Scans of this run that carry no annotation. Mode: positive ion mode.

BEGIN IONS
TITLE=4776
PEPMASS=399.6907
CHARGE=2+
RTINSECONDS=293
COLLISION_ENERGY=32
72.0810 58
84.0445 11
102.0551 11
110.0716 100
127.0871 10
156.0776 31
183.1136 11
186.1251 29
201.1239 12
378.6859 10
388.5156 16
390.6832 28
391.1859 12
399.6898 72
434.1960 9
443.2097 14
492.7408 29
493.2464 14
END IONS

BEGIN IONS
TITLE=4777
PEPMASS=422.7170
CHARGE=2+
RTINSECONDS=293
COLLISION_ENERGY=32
70.0652 13
72.0810 15
84.0444 9
84.0810 9
86.0967 32
88.0392 13
110.0715 26
129.1031 7
141.1022 9
183.1134 8
195.0876 13
201.1235 100
202.1273 6
229.1186 14
290.1614 7
308.1711 8
616.3173 37
617.3244 7
END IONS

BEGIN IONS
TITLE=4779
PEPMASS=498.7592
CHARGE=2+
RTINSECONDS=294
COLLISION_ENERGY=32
70.0653 7
72.0809 91
84.0445 12
84.0808 8
101.0711 8
102.0550 9
110.0715 28
129.1024 15
156.0770 31
171.1494 43
199.1442 15
247.0926 20
449.2247 12
477.2422 13
498.7591 100
609.8066 25
610.3077 16
798.3770 22
END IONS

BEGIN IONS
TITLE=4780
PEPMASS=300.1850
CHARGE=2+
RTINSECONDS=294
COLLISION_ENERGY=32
55.0546 13
70.0651 15
72.0808 92
84.0446 13
110.0718 52
112.0871 11
156.0769 31
166.1141 12
201.1241 11
222.6566 15
243.6429 64
244.1444 12
282.0529 11
300.1847 100
302.0606 11
335.1682 21
390.6842 16
399.6906 31
END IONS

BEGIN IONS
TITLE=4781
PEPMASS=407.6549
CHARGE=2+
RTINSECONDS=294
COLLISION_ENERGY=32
70.0290 14
70.0653 50
72.0810 100
84.0449 30
84.0809 48
86.0967 37
87.0558 9
101.0712 14
110.0718 59
129.1030 40
187.1440 17
251.1388 11
313.6218 9
347.1600 12
349.1177 23
349.6193 12
350.1423 18
407.6585 25
END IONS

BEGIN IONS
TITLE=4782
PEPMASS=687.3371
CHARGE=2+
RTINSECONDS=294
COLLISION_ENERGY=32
101.0706 3
110.0717 10
129.1023 9
239.1517 2
243.0967 6
271.0936 8
328.1125 10
399.1891 3
477.2465 3
552.2986 6
552.8008 2
576.3126 5
678.3218 4
678.8262 4
687.3353 100
691.3392 5
819.4435 4
947.4783 3
END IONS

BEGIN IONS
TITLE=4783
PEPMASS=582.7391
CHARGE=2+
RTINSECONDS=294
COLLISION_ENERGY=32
110.0716 60
112.0872 16
141.1021 13
156.0771 26
169.0967 14
186.1242 62
214.1192 21
376.1642 12
379.1081 12
462.2071 21
524.2349 17
530.7358 24
531.2360 17
560.2429 20
560.7419 12
573.7378 19
574.2348 18
582.7423 100
END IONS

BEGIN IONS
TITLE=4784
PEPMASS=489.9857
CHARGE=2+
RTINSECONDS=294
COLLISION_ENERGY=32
70.0653 70
84.0445 34
84.0808 48
86.0966 25
98.0971 10
101.0710 18
110.0715 100
120.0808 30
129.1023 67
156.0769 43
235.1181 10
240.1352 14
396.1985 18
420.2438 10
444.7253 15
474.4849 9
478.9895 14
479.2375 22
END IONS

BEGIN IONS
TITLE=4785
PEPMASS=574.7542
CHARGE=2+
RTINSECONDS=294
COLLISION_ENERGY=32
110.0713 25
156.0772 9
338.6534 11
347.1658 35
347.6666 9
359.6644 5
368.1772 25
368.6785 8
396.1517 7
432.6972 6
497.2163 7
497.7170 5
506.2266 13
506.7267 4
565.7486 9
566.2446 15
566.7402 4
574.7556 100
END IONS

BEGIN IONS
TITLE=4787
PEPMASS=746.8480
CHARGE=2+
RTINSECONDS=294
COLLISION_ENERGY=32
110.0715 7
129.1024 8
240.1377 3
247.0937 4
355.1647 4
477.2440 5
552.2921 12
552.7941 4
576.3197 8
609.8052 6
674.3289 14
674.8249 4
691.3397 8
702.8392 3
737.8462 4
746.8521 100
819.4296 6
947.4963 6
END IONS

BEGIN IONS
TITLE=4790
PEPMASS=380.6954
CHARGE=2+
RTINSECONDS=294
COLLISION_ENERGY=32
54.4906 10
70.0293 27
72.0810 100
84.0808 22
118.0872 12
122.6143 14
129.1022 74
145.0627 13
173.0556 14
174.5964 12
226.1191 33
239.1501 14
240.1345 18
302.7771 14
355.1594 14
471.2560 19
472.2391 17
489.2570 14
END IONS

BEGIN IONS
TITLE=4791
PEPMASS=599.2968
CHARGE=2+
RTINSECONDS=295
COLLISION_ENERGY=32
84.0446 9
84.0811 7
110.0714 55
127.0874 9
129.1029 8
141.1024 12
169.0970 10
186.1237 51
201.1246 10
214.1174 17
243.1089 7
492.7361 8
546.7713 11
590.2924 10
590.7875 8
599.2977 100
885.3961 9
984.4731 17
END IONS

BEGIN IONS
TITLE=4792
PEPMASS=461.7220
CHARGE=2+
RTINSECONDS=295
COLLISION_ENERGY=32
70.0288 9
70.0655 7
72.0809 53
84.0443 14
84.0809 14
86.0964 9
95.0607 7
101.0709 6
110.0715 39
129.1022 21
145.0603 6
156.0777 8
173.0569 6
201.1237 6
210.1124 6
226.1193 12
418.2707 100
452.7117 8
END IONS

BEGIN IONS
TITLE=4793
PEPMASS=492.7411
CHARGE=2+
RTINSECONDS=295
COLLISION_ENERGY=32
70.0653 20
72.0809 64
84.0444 44
84.0811 45
86.0966 16
101.0710 19
102.0555 24
110.0715 100
129.1023 59
156.0770 19
185.0925 28
229.0795 30
378.6845 17
477.2402 24
492.7408 59
576.3122 17
609.8107 36
610.3073 21
END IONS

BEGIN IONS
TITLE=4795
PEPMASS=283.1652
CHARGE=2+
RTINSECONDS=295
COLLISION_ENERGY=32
110.0716 37
156.0769 10
205.1522 16
219.1495 39
219.6487 12
228.1552 38
228.6534 12
237.1603 11
242.1526 10
251.1572 55
251.6559 19
260.1624 79
260.6640 25
274.1592 23
274.6585 8
283.1654 100
285.0108 8
410.2510 8
END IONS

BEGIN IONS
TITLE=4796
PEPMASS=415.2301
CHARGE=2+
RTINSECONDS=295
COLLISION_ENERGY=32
70.0654 8
84.0444 13
86.0964 9
102.0552 6
166.1140 5
185.0924 19
201.1234 6
213.0857 6
222.6560 8
230.6351 7
287.1773 13
336.6747 41
337.1759 10
351.6981 6
358.6877 7
393.2167 100
393.7181 30
415.2303 52
END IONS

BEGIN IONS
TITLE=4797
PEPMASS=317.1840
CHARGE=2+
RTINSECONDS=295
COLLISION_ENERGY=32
84.0810 22
110.0714 9
136.0140 6
153.0410 100
156.0769 6
191.1479 13
200.1539 17
223.1563 7
267.6576 10
276.6640 12
293.6572 6
299.1016 7
299.1772 13
308.1742 10
445.3078 7
463.3155 8
481.3290 24
482.3333 8
END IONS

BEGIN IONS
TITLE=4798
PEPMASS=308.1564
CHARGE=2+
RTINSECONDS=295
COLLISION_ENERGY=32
84.0807 5
110.0715 25
156.0770 8
165.0547 7
253.1462 43
253.6483 15
258.1378 18
258.6341 7
267.1433 100
267.6440 26
276.1485 58
276.6519 17
285.1545 7
290.1460 38
290.6479 12
299.1512 68
299.6523 26
396.2219 7
END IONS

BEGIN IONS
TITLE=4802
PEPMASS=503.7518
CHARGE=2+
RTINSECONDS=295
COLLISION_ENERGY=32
70.0652 22
72.0809 53
84.0446 20
84.0810 28
86.0965 27
87.0552 7
100.0759 32
101.0712 8
102.0548 16
110.0715 100
129.1024 26
156.0770 29
187.1446 7
201.1235 9
213.1240 9
310.1773 19
454.2216 7
808.3508 10
END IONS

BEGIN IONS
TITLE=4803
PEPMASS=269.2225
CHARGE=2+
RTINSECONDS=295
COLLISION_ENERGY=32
58.0656 15
72.0808 9
81.0702 33
84.0805 27
98.0966 11
99.0807 23
110.0724 11
112.1123 39
129.1397 8
202.6669 9
209.0786 37
210.0826 100
251.7065 17
252.2052 12
260.2146 23
260.7097 41
261.2117 14
269.2237 61
END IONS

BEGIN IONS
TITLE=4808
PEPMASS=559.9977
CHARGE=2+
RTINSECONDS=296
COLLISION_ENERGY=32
84.0445 27
84.0809 17
86.0964 15
87.0555 6
101.0711 8
110.0714 100
129.1017 17
136.0753 35
165.0545 8
182.0809 9
201.1228 10
209.1398 8
281.1140 7
301.1320 6
523.4794 7
555.4915 8
555.7442 8
643.2888 6
END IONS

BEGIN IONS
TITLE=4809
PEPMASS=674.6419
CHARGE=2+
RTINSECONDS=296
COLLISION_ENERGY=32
101.0711 32
102.0549 28
110.0716 68
129.1024 24
130.0501 26
136.0755 29
140.0704 25
147.0765 27
185.1650 100
195.0830 18
203.1028 20
213.1596 37
231.0970 23
772.6197 19
776.8737 21
781.3763 29
781.6132 25
785.8827 22
END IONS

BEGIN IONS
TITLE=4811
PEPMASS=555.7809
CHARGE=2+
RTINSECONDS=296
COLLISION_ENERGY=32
84.0445 49
84.0806 13
86.0966 38
101.0711 13
110.0716 83
129.1014 18
130.0502 33
141.1020 18
147.0766 25
156.0773 16
186.1238 34
201.1236 100
214.1179 12
229.1182 17
653.3332 11
659.0067 13
659.3357 13
897.4540 18
END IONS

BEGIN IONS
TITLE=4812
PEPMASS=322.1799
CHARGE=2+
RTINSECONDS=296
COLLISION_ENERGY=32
70.0649 33
72.0814 33
84.0446 40
84.0814 26
86.0968 32
98.0965 37
175.1217 24
215.9947 42
216.1252 29
218.8714 25
222.6546 38
243.6426 54
260.8018 28
261.1401 24
300.1807 100
312.7115 28
351.6976 73
449.3386 22
END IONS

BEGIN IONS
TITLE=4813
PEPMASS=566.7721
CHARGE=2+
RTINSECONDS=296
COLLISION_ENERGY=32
84.0443 48
84.0812 43
86.0965 35
101.0705 18
110.0716 100
129.1025 50
130.0507 18
136.0760 19
147.0762 16
156.0768 12
186.1236 12
201.1240 31
225.1226 14
498.2419 40
498.7403 12
557.7776 11
703.3427 12
842.4049 12
END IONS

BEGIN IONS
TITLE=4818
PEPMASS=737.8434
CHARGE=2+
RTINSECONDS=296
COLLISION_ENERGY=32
128.0700 4
129.1025 7
185.0923 18
213.0866 7
240.1354 3
355.1681 3
385.1346 4
477.2408 5
552.2957 7
552.7960 2
565.3016 3
576.3088 8
609.8113 6
691.3369 7
715.8501 100
716.3384 47
819.4326 5
947.5049 5
END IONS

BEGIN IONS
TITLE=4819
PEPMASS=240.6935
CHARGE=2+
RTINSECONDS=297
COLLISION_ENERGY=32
58.0654 15
72.0809 12
112.1125 12
165.1332 11
167.1310 17
174.1379 11
213.0065 15
214.1699 51
214.6718 15
222.6831 25
223.1755 100
223.6769 28
227.0209 18
229.0021 16
231.6884 36
232.1856 12
240.6927 9
423.3221 11
END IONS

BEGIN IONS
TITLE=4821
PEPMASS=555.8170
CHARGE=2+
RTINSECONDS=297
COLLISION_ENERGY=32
84.0445 59
84.0810 15
86.0966 38
101.0713 15
110.0715 91
129.1025 25
130.0501 39
141.1019 15
147.0763 30
186.1240 27
201.1235 100
229.1192 21
649.3497 12
653.3446 15
653.6757 12
659.3396 15
692.0496 20
692.3289 17
END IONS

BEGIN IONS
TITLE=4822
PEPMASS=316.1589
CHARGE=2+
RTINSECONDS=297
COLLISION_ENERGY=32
110.0713 40
156.0768 16
217.1520 11
226.1577 51
226.6567 17
235.1621 69
235.6638 17
244.1706 22
249.1595 11
258.1639 21
275.1421 20
284.1512 54
284.6536 16
293.1561 62
293.6589 20
307.1552 45
307.6557 10
316.1627 100
END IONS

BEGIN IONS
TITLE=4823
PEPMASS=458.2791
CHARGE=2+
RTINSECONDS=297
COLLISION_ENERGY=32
70.0655 15
72.0809 16
84.0446 18
84.0808 60
86.0966 100
102.0552 10
110.0717 27
129.1025 71
136.0760 10
204.1336 23
215.1397 19
243.1335 13
315.1674 12
333.1792 11
432.2490 12
458.2802 96
545.3316 13
673.4344 16
END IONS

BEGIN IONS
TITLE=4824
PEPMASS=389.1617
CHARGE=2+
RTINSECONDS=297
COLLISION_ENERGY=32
60.0449 29
72.0808 14
84.0448 31
84.0810 23
86.0966 21
87.0557 27
88.0399 23
106.0500 88
110.0717 44
129.0675 13
129.1034 18
130.0666 46
132.0784 24
150.0583 11
159.0919 100
226.0839 23
243.1116 25
358.1401 15
END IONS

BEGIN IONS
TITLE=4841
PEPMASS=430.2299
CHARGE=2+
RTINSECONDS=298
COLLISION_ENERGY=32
70.0653 5
72.0809 100
110.0716 5
112.0868 4
115.0870 4
171.1493 71
172.1521 4
183.1130 8
199.1442 23
201.1236 13
229.1182 5
239.1512 4
416.1796 5
532.2742 17
643.3015 4
661.3156 41
662.3180 9
760.3848 7
END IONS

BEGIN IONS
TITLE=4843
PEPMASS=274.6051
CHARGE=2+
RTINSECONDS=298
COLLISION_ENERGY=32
84.0446 20
86.0965 37
107.0494 41
114.0913 9
132.1028 11
136.0759 31
140.0025 12
237.0896 57
237.5880 11
243.0892 24
247.1072 17
252.0945 100
252.5962 21
259.5983 14
261.0991 8
265.6011 11
266.0930 11
274.6050 73
END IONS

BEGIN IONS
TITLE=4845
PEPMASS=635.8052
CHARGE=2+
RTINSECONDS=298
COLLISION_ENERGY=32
110.0716 73
127.0868 9
129.1028 8
130.0502 8
131.1185 10
141.1030 9
147.0772 9
169.0974 11
186.1239 54
214.1191 20
539.7667 8
626.8036 16
627.2968 13
635.8043 100
762.0396 13
843.3930 10
958.4279 10
1057.5055 12
END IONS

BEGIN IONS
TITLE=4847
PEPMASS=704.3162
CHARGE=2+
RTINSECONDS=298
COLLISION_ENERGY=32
101.0711 51
102.0550 74
106.0504 25
110.0717 100
129.1025 92
130.0509 55
193.0829 38
216.0993 52
226.1195 26
240.1385 24
259.0930 71
355.1639 54
639.7988 32
651.7887 35
686.3380 28
695.3226 35
695.8110 40
1149.5253 31
END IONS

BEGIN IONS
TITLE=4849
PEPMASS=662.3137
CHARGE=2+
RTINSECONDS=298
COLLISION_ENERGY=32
101.0709 7
102.0547 8
110.0714 24
129.1021 16
130.0502 17
136.0759 45
147.0766 31
199.0722 6
201.1235 6
217.0827 9
221.0938 10
234.1082 33
239.1496 8
533.2711 6
653.3035 9
662.3188 100
704.3521 7
1090.5083 11
END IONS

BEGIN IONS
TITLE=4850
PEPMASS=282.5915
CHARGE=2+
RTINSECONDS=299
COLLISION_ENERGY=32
84.0446 33
84.0810 14
86.0965 28
102.0549 45
107.0497 31
132.1019 11
136.0753 17
210.0360 15
245.0746 11
253.8817 13
260.0818 17
267.0066 14
268.9833 16
275.0094 11
285.0103 96
300.0615 100
301.0589 57
388.0990 21
END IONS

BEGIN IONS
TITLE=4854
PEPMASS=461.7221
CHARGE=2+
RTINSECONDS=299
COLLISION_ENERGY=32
70.0653 13
72.0809 100
84.0446 51
84.0809 51
86.0965 37
101.0708 25
102.0557 13
110.0716 85
129.1024 83
201.1226 21
226.1183 18
355.1643 14
413.7004 29
419.6991 65
420.1994 22
434.7073 13
452.7174 16
647.2965 17
END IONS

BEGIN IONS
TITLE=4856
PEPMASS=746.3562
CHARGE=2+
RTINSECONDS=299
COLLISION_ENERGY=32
110.0713 100
129.1019 46
136.0770 13
147.0765 15
187.1452 24
216.1003 13
552.2969 19
576.3046 18
609.8227 13
674.3261 24
675.3162 53
675.6431 20
691.3215 22
702.8506 13
737.3418 15
737.8464 13
819.4178 17
947.4777 20
END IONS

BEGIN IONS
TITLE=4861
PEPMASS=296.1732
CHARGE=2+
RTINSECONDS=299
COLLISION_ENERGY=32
84.0809 5
86.0610 8
87.0438 6
106.0502 5
110.0714 21
156.0778 8
203.6290 6
264.1631 32
264.6651 15
266.6531 6
273.1706 59
273.6726 13
278.1336 7
281.0536 18
283.0300 20
287.1672 11
296.1743 75
299.0618 100
END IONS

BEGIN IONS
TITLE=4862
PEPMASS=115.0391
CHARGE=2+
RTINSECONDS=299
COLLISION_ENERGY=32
55.0182 2
59.0496 3
69.0339 2
69.0700 6
70.0292 1
70.0653 100
82.4017 1
84.0445 2
87.0080 2
87.0445 6
87.0552 2
87.0910 2
97.0292 2
97.0659 1
98.0240 2
100.0626 1
115.0390 5
END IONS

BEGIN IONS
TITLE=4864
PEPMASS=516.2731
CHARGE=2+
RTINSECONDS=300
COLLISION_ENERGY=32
72.0809 70
84.0445 38
84.0808 38
86.0967 42
110.0716 54
129.1025 84
140.0707 32
147.0766 30
159.1133 46
187.1448 36
203.1029 100
226.1199 34
231.0976 83
360.1395 36
460.2485 36
555.5879 36
559.3199 24
675.3251 25
END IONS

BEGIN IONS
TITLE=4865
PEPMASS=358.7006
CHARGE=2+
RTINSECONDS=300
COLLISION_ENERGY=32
55.0546 8
70.0651 6
72.0809 100
110.0720 8
115.0872 4
136.0763 6
171.1493 48
175.1199 4
187.1074 10
199.1449 13
239.1525 7
274.1872 13
287.1343 8
403.2308 32
404.2334 4
518.2567 37
519.2601 7
617.3251 8
END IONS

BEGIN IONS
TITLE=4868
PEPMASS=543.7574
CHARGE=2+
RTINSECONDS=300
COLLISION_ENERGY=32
84.0446 44
84.0810 26
101.0709 24
129.1026 41
130.0502 73
147.0766 100
209.0556 31
217.0817 21
227.0662 44
234.1087 61
284.0872 33
337.1511 22
355.1617 41
383.1543 23
576.2968 17
704.3578 19
754.3369 17
853.4025 19
END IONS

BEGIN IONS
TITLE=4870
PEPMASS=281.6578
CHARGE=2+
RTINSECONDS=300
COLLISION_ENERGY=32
58.0655 3
73.0466 4
74.0602 5
84.0808 7
112.1118 3
136.0594 13
153.0419 5
162.0412 10
236.8754 3
253.8810 5
263.1381 4
265.0206 8
266.9991 8
272.7102 5
284.0301 5
299.0622 100
299.1409 3
300.0628 29
END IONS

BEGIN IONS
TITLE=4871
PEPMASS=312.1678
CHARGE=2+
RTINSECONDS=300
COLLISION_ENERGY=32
84.0808 3
91.0544 4
110.0717 5
120.0813 15
130.0659 6
132.0812 7
145.0744 13
166.0875 4
174.0898 9
212.1078 4
230.1197 4
248.1277 46
258.1137 4
266.1400 7
276.1232 58
289.1647 3
294.1335 100
299.0633 12
END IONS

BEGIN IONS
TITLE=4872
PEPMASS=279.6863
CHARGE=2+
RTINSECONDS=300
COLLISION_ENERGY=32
70.0649 3
84.0809 5
116.0708 6
120.0810 9
132.0657 6
136.0760 5
146.0965 8
149.0232 22
183.1501 6
198.1121 4
206.1521 22
206.6526 3
216.1265 4
221.0181 3
244.1184 6
262.1276 9
279.6867 100
306.2198 6
END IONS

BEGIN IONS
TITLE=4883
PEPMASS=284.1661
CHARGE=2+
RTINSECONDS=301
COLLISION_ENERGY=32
86.0965 100
110.0714 43
152.0324 7
153.0359 6
154.0849 5
155.0883 7
156.0770 78
158.0940 8
183.1131 6
186.0884 6
228.1346 5
261.6549 6
266.1208 5
269.1620 10
286.0112 7
340.1989 8
437.2080 10
454.2362 14
END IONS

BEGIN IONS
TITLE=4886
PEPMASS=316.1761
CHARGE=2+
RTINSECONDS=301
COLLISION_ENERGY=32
84.0808 13
136.0142 7
153.0410 100
154.0250 5
190.1420 10
199.1467 22
199.6486 7
208.1517 7
222.1499 5
266.6496 8
275.6566 6
298.1657 5
307.1693 4
332.2212 4
434.2942 4
461.2989 9
479.3112 28
480.3146 8
END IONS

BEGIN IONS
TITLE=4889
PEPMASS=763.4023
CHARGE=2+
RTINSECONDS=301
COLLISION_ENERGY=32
110.0718 32
110.0853 6
111.7059 5
126.0558 6
129.1025 17
142.8086 5
147.0764 8
186.5273 5
187.1437 6
244.3782 5
307.9789 5
441.2557 5
652.6405 6
763.4008 100
894.4250 7
894.9037 7
964.4629 7
END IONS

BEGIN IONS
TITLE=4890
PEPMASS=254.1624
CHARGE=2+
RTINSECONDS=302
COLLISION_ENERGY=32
53.7992 5
72.0809 6
82.5598 5
110.0717 13
121.0845 7
178.3967 6
222.1528 11
230.6537 17
231.1597 100
231.2083 7
231.6606 25
240.9346 6
245.1582 5
254.1643 33
END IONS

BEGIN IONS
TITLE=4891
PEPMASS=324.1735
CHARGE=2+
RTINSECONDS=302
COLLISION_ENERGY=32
55.0548 9
70.0658 12
72.0808 65
84.0809 15
110.0715 60
169.0360 100
169.0677 8
187.1087 18
199.1454 17
301.7065 30
302.2069 19
306.1577 8
369.6802 14
378.6904 9
415.3012 8
436.2008 14
436.6967 11
461.3046 28
END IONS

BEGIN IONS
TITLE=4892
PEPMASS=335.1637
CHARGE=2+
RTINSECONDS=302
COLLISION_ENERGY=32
70.0653 29
72.0448 17
74.0602 40
86.0966 17
110.0715 100
118.0498 42
160.0604 14
186.0866 12
187.1078 70
205.0823 29
233.0782 12
234.1258 14
251.1490 45
282.1508 16
320.1719 15
324.1673 26
338.1865 15
437.2567 19
END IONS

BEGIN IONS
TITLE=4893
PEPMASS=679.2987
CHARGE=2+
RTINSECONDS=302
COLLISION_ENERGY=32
101.0707 24
110.0720 100
129.1022 64
252.1375 45
363.1684 40
381.1763 60
613.8317 34
614.3248 45
614.8313 19
615.3074 18
630.3101 49
630.8086 23
664.6248 45
664.9527 28
669.8386 26
670.3270 18
673.6753 21
691.3395 23
END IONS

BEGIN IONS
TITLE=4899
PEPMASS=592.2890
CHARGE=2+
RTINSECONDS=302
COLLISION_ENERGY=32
110.0715 46
127.0867 12
141.1023 17
169.0973 15
186.1239 72
214.1187 24
225.0977 6
243.1086 8
485.7340 7
486.2583 6
539.7676 8
540.2644 7
583.2859 9
583.7801 10
592.2903 100
756.3640 16
871.3928 10
970.4641 13
END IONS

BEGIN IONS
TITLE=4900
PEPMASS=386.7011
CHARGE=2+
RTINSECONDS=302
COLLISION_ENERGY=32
70.0654 9
84.0447 7
86.0966 8
110.0600 8
112.0871 6
128.0710 9
166.1145 6
175.1194 6
222.6565 9
230.6357 9
286.6422 5
287.1783 15
308.1642 42
308.6654 8
343.1855 7
356.1919 5
364.7063 100
365.2078 25
END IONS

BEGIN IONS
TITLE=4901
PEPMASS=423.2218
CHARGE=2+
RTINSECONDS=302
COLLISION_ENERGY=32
70.0651 4
72.0809 100
112.0871 3
115.0869 4
171.1493 64
172.1514 5
187.1084 11
199.1443 18
215.1027 4
239.1505 5
259.0947 3
403.2336 3
416.1855 4
532.2719 23
533.2745 5
647.2993 38
648.2973 8
746.3671 5
END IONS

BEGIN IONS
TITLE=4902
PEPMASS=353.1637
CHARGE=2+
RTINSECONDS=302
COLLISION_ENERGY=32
56.0497 23
72.0808 22
74.0601 92
84.0445 44
90.0550 42
110.0715 100
166.0619 17
205.0822 20
209.1393 19
228.1141 14
237.1285 35
284.1023 19
301.1295 64
308.6407 21
353.1621 20
400.1972 18
402.1777 26
515.2224 14
END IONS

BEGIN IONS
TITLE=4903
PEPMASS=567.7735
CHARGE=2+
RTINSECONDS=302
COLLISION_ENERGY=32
84.0445 3
110.0715 3
125.0713 5
143.0820 5
171.0769 3
173.0924 9
175.1195 3
183.0771 5
201.0869 3
474.2318 11
474.7309 4
489.2407 15
489.7417 5
530.7737 23
531.2731 10
545.7789 100
546.2803 43
567.7748 6
END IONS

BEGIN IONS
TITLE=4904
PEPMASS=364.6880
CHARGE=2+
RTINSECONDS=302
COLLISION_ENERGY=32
70.0653 100
86.0965 9
87.0554 15
88.0394 12
112.0872 8
128.0708 5
222.6566 5
229.1548 20
230.6362 5
287.1778 7
308.1641 24
308.6643 6
341.6847 5
386.1786 8
466.1668 6
483.1938 9
500.2212 23
501.2186 6
END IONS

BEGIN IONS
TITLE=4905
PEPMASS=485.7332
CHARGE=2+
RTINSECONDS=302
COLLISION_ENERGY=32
72.0809 50
110.0714 100
187.1077 9
215.1027 7
225.0978 6
239.1512 12
243.1087 7
312.1666 14
326.1639 8
335.1693 6
369.6796 17
378.6855 47
379.1865 12
419.2141 19
433.2119 13
476.7284 14
485.7332 88
514.2624 8
END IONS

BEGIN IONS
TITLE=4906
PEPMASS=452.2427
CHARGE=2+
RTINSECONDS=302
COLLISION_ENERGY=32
72.0810 22
74.0601 37
84.0445 24
84.0809 23
86.0965 23
102.0552 20
129.1025 53
140.0708 36
168.0655 21
185.0921 17
203.1028 100
215.1402 18
231.0979 72
261.1566 21
332.1945 32
431.2633 18
544.3453 16
673.3890 44
END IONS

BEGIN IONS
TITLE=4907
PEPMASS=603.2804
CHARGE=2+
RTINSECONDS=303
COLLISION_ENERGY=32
110.0715 13
141.1023 2
186.1240 11
214.1190 4
378.2153 2
450.1965 6
482.2302 5
491.2327 3
536.7620 6
537.2605 3
550.7642 8
551.2589 5
559.7667 3
594.2785 5
594.7702 7
595.2631 3
603.2816 100
756.3668 3
END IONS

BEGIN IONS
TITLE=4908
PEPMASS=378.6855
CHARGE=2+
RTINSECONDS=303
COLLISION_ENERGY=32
70.0654 6
72.0809 22
84.0446 6
106.0500 5
110.0715 100
239.1507 20
256.1772 8
312.1668 52
312.6683 12
326.1644 22
326.6652 7
335.1692 13
369.6801 32
370.1789 11
378.6858 87
385.2207 5
486.2681 10
514.2620 14
END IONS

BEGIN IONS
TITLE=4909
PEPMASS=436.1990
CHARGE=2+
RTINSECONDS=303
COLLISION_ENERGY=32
72.0809 8
110.0715 100
187.1080 19
239.1519 6
241.1298 5
312.1671 9
369.6801 36
370.1807 11
378.6859 20
379.1875 5
383.6779 18
384.1777 5
392.6827 9
427.1941 20
427.6941 7
436.1990 96
486.2679 5
629.2914 10
END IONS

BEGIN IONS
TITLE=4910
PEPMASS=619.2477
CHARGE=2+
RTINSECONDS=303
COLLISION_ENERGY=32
110.0715 63
127.0868 12
141.1022 17
169.0975 17
186.1241 74
214.1186 26
221.1044 12
442.1903 12
552.7303 14
566.2247 13
566.7276 24
567.2238 13
587.7455 28
588.2460 18
609.7443 13
610.2428 39
610.7388 26
619.2485 100
END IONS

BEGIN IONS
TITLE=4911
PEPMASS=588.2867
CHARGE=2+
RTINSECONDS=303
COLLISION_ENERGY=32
84.0444 2
110.0716 2
112.0872 2
126.0551 3
129.0661 3
147.0776 2
153.0660 2
171.0765 3
175.1192 3
222.6557 3
287.1771 3
522.7382 2
531.7452 19
532.2451 8
556.3207 2
579.2859 2
588.2878 100
685.3599 2
END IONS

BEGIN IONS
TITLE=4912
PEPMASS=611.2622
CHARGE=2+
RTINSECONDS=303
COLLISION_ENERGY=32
86.0964 3
110.0715 19
186.1239 10
214.1184 4
331.6486 4
340.1580 10
351.1359 4
361.1684 9
394.1750 4
425.6890 3
537.2318 3
544.7429 4
558.7422 9
559.2396 5
602.2611 15
602.7532 14
603.2478 4
611.2639 100
END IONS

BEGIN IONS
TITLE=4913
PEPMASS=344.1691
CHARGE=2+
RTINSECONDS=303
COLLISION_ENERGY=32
70.0651 44
72.0807 28
84.0447 100
84.0811 29
85.0277 30
86.0958 36
98.0964 49
102.0549 45
110.0740 73
112.0865 26
181.1326 28
201.1239 76
209.1319 28
227.1377 48
229.1164 28
308.1113 46
326.1239 43
433.2007 68
END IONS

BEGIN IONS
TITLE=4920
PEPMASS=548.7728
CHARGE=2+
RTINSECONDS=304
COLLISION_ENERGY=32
88.0394 7
110.0714 31
127.0867 16
141.1023 22
156.0769 37
169.0972 21
186.1238 100
214.1186 34
239.1512 8
335.1701 6
442.2165 11
532.2723 11
540.2604 8
548.7729 73
669.3315 20
784.3604 16
883.4279 22
884.4306 8
END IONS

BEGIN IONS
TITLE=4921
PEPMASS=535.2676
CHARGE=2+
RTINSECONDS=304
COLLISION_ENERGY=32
84.0442 6
84.0809 12
110.0715 73
129.1024 9
171.1494 27
187.1438 14
199.1451 8
225.0977 6
239.1506 9
378.6859 11
468.7487 8
482.7451 9
526.2610 14
526.7607 7
535.2659 100
641.9783 6
756.3675 6
871.3929 10
END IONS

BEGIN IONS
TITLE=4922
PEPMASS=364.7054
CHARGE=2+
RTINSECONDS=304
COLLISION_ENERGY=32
70.0653 100
86.0965 5
87.0555 16
88.0393 11
112.0870 4
229.1545 24
341.6860 5
364.7042 9
386.1797 11
441.1828 5
466.1687 8
472.2263 5
483.1959 14
499.3020 5
500.2211 35
501.2191 8
614.3315 4
624.3093 4
END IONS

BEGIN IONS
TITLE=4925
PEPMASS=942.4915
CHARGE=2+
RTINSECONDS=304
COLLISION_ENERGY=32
195.0874 2
239.1504 10
256.1767 4
372.1875 2
518.2922 2
747.8997 5
748.3868 3
803.4148 2
803.9089 2
812.4197 3
869.9235 2
878.4332 3
933.4764 4
933.9713 6
934.4666 4
942.4799 100
1009.5481 3
1229.6364 3
END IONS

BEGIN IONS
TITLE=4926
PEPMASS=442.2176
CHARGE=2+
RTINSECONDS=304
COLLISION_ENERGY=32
70.0653 6
72.0808 100
110.0714 87
112.0869 6
156.0769 69
169.0973 5
187.1078 15
215.1026 8
239.1507 12
241.1295 5
267.1085 6
312.1670 5
335.1693 69
335.6707 17
392.6831 5
442.2170 84
486.2669 8
514.2627 7
END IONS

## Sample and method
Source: Homo sapiens
MS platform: Thermo Q Exactive HF-X Orbitrap
Study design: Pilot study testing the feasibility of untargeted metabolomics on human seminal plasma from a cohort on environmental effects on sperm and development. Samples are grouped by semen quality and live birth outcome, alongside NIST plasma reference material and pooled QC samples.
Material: seminal plasma
Clinical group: low semen quality
Birth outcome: Not-live birth
Run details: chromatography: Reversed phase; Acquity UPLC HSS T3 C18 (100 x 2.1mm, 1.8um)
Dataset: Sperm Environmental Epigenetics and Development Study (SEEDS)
